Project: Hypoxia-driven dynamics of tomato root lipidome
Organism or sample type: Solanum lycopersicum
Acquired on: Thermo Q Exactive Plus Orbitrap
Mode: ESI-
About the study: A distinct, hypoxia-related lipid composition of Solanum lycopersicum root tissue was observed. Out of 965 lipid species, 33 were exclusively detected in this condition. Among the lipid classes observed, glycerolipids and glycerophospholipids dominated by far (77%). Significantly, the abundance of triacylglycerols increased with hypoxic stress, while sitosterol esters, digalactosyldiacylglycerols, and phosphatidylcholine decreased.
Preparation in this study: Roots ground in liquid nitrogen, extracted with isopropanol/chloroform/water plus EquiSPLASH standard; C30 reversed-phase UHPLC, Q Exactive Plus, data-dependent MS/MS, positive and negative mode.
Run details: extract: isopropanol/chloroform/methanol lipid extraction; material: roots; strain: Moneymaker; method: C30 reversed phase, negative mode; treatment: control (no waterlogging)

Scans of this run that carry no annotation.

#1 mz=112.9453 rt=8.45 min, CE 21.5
<peaks>
'68.9942','100'
</peaks>

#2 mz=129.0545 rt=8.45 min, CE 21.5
<peaks>
'70.9100','59'
'70.9141','19'
'71.8769','12'
'84.9372','26'
'84.9836','23'
'85.0279','35'
'89.0367','11'
'99.9243','100'
'107.9982','13'
</peaks>

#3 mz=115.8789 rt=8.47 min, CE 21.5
<peaks>
'99.9243','100'
'115.8765','6'
</peaks>

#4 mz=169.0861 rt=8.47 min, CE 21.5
<peaks>
'53.0797','5'
'71.0486','7'
'95.8951','5'
'97.0647','6'
'125.0596','9'
'125.0958','100'
'142.0040','5'
'169.0860','46'
</peaks>

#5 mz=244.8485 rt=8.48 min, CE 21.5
<peaks>
'71.0001','6'
'71.0042','10'
'99.9241','15'
'180.9886','9'
'200.8582','100'
</peaks>

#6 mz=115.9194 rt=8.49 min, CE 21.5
<peaks>
'99.9243','10'
'115.9194','100'
</peaks>

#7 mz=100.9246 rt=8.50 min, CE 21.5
<peaks>
'83.9291','2'
'100.9246','100'
</peaks>

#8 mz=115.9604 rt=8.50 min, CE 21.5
<peaks>
'99.9244','100'
</peaks>

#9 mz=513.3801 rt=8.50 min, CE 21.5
<peaks>
'57.9771','9'
'88.8752','8'
'111.0802','78'
'163.0322','16'
'173.0810','36'
'229.1077','98'
'247.1187','65'
'253.9342','10'
'283.2645','79'
'513.3804','100'
</peaks>

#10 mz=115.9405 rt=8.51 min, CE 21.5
<peaks>
'99.9243','100'
</peaks>

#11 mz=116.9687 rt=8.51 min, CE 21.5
<peaks>
'99.9243','100'
'100.9246','18'
'116.9696','7'
</peaks>

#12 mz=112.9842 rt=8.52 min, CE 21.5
<peaks>
'68.9942','100'
'112.9842','9'
</peaks>

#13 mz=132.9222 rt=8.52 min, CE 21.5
<peaks>
'100.9322','10'
'115.9193','100'
'132.9223','20'
</peaks>

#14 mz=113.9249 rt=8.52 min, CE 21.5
<peaks>
'68.9942','24'
'69.9976','20'
'97.9299','12'
'113.9249','100'
</peaks>

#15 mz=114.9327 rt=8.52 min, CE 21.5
<peaks>
'68.9942','11'
'97.9299','11'
'99.9243','81'
'114.9327','100'
</peaks>

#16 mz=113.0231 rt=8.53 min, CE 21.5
<peaks>
'68.9942','100'
</peaks>

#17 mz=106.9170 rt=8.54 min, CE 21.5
<peaks>
'50.0195','15'
'58.9591','17'
'65.9969','34'
'71.0534','57'
'71.0579','35'
'71.0610','27'
'74.0965','13'
'89.9242','26'
'106.9169','100'
</peaks>

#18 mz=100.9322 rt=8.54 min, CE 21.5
<peaks>
'99.9244','24'
'100.9008','1'
'100.9246','22'
'100.9321','100'
</peaks>

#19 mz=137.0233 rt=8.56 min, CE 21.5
<peaks>
'70.9109','50'
'93.0330','100'
'108.0201','16'
'137.0235','81'
</peaks>

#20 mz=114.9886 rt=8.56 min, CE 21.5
<peaks>
'68.9942','8'
'97.9299','10'
'99.9243','100'
</peaks>

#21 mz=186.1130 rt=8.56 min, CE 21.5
<peaks>
'61.0276','4'
'71.0518','11'
'71.0567','12'
'71.0599','10'
'99.9243','8'
'125.0959','61'
'127.8880','5'
'142.0944','6'
'142.8971','17'
'158.8922','15'
'163.7931','6'
'186.1129','100'
</peaks>

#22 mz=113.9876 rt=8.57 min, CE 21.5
<peaks>
'68.9942','100'
'69.9976','84'
'97.9298','48'
'113.9877','16'
</peaks>

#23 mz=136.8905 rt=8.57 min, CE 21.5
<peaks>
'67.9609','1'
'69.0044','1'
'93.0333','11'
'103.0152','1'
'136.8905','100'
</peaks>

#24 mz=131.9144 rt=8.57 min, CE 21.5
<peaks>
'99.9243','7'
'100.9322','7'
'115.9193','100'
</peaks>

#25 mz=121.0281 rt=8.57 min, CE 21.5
<peaks>
'71.0765','7'
'71.0807','6'
'94.0284','4'
'121.0282','100'
</peaks>

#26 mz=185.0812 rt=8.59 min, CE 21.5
<peaks>
'82.0895','11'
'86.8742','13'
'97.0640','12'
'99.9242','26'
'116.9277','13'
'125.0957','22'
'138.8892','17'
'140.8989','75'
'141.0910','96'
'141.9034','16'
'141.9138','11'
'147.9376','13'
'156.8936','100'
'185.0810','64'
</peaks>

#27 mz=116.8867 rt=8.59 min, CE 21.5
<peaks>
'99.9243','100'
'100.9244','19'
'116.8843','6'
</peaks>

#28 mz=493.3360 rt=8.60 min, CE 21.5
<peaks>
'70.0542','3'
'70.0585','1'
'96.9584','1'
'493.3358','100'
</peaks>

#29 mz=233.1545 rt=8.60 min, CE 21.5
<peaks>
'70.0622','3'
'70.0663','6'
'83.0489','1'
'138.9874','1'
'233.1542','100'
</peaks>

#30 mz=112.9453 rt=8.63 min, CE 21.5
<peaks>
'68.9942','100'
</peaks>

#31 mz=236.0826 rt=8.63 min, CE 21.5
<peaks>
'55.0811','8'
'87.9237','13'
'91.9300','23'
'103.9187','35'
'145.9297','13'
'174.0083','19'
'176.0242','64'
'178.0400','100'
'190.9273','14'
'199.8503','10'
'203.9400','9'
'236.0845','12'
</peaks>

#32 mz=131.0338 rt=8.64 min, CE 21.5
<peaks>
'85.0644','5'
'87.0437','15'
'98.9377','8'
'99.9243','30'
'113.9249','100'
</peaks>

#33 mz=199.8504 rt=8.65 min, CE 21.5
<peaks>
'99.9243','6'
'199.8503','100'
</peaks>

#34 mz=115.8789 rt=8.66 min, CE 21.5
<peaks>
'70.0320','12'
'70.0362','6'
'99.9243','100'
'115.8761','6'
</peaks>

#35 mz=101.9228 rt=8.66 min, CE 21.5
<peaks>
'99.9244','100'
'101.9227','59'
</peaks>

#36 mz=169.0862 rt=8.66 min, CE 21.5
<peaks>
'55.9507','5'
'71.0488','11'
'97.0647','7'
'125.0595','14'
'125.0959','100'
'169.0860','47'
</peaks>

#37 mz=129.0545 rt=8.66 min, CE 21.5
<peaks>
'84.9372','22'
'84.9838','43'
'85.0279','63'
'99.9244','100'
'100.9246','18'
'101.0227','19'
'129.0547','32'
</peaks>

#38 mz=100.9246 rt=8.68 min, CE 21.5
<peaks>
'99.9243','30'
'100.9025','1'
'100.9246','26'
'100.9321','100'
'100.9653','1'
</peaks>

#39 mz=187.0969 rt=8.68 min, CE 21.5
<peaks>
'53.0192','2'
'59.0124','4'
'70.0960','2'
'99.9247','5'
'113.9248','4'
'115.9189','3'
'124.9557','2'
'125.0959','41'
'142.8973','10'
'143.8975','12'
'158.8922','20'
'159.8929','19'
'187.0969','100'
</peaks>

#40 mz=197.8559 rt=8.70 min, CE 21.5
<peaks>
'51.0138','2'
'56.0040','2'
'71.0516','5'
'71.0568','7'
'71.0602','6'
'97.9301','3'
'99.9244','5'
'102.1375','3'
'112.9840','3'
'165.7921','2'
'168.0438','2'
'197.8558','100'
</peaks>

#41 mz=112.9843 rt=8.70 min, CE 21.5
<peaks>
'68.9943','100'
'112.9843','10'
</peaks>

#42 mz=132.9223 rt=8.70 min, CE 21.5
<peaks>
'100.9322','10'
'115.9194','100'
'116.9194','5'
'132.9223','19'
</peaks>

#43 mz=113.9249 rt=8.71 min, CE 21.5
<peaks>
'59.0486','1'
'68.9942','24'
'69.9976','25'
'97.9300','13'
'113.9249','100'
</peaks>

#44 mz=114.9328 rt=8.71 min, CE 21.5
<peaks>
'68.9943','8'
'97.9299','10'
'99.9244','75'
'114.9328','100'
</peaks>

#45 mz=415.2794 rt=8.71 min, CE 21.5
<peaks>
'147.0553','3'
'162.0254','4'
'163.0327','29'
'180.9638','1'
'197.8550','1'
'199.8494','1'
'301.0483','1'
'343.1284','1'
'387.2839','16'
'415.2790','100'
</peaks>

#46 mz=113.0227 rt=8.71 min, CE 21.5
<peaks>
'68.9943','100'
</peaks>

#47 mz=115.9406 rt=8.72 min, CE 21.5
<peaks>
'70.9145','7'
'99.9244','100'
</peaks>

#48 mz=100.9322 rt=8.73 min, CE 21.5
<peaks>
'99.9244','27'
'100.9016','1'
'100.9246','24'
'100.9322','100'
'100.9667','1'
</peaks>

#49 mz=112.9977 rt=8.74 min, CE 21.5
<peaks>
'68.9943','100'
</peaks>

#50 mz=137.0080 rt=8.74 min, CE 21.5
<peaks>
'93.0331','100'
</peaks>

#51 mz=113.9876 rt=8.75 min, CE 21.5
<peaks>
'68.9942','100'
'69.9976','97'
'97.9298','63'
'113.9875','24'
</peaks>

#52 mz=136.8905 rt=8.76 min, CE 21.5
<peaks>
'93.0331','10'
'136.8906','100'
</peaks>

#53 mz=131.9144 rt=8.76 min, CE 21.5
<peaks>
'99.9243','7'
'100.9322','6'
'115.9193','100'
</peaks>

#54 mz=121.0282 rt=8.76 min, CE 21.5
<peaks>
'71.0787','14'
'75.9836','2'
'78.0060','3'
'121.0282','100'
</peaks>

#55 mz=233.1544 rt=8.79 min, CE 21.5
<peaks>
'55.9481','1'
'83.0486','2'
'188.9428','1'
'228.2109','1'
'233.1542','100'
</peaks>

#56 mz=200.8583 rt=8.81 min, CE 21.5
<peaks>
'99.9243','8'
'200.8584','100'
</peaks>

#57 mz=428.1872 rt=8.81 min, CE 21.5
<peaks>
'99.9244','62'
'100.9323','17'
'115.9194','33'
'144.9223','48'
'383.1897','100'
</peaks>

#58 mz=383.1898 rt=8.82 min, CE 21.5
<peaks>
'70.8772','1'
'70.8814','1'
'99.9248','1'
'116.9272','6'
'339.1996','1'
'383.1896','100'
</peaks>

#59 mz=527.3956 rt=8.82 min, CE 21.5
<peaks>
'69.9785','6'
'69.9825','38'
'119.0636','4'
'125.0959','57'
'136.8414','4'
'157.7986','4'
'158.9743','6'
'169.0858','4'
'187.0974','25'
'202.0313','4'
'243.1236','49'
'261.1346','57'
'283.2641','73'
'527.3950','100'
</peaks>

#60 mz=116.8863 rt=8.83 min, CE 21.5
<peaks>
'99.9243','100'
'100.9246','16'
'116.8861','7'
</peaks>
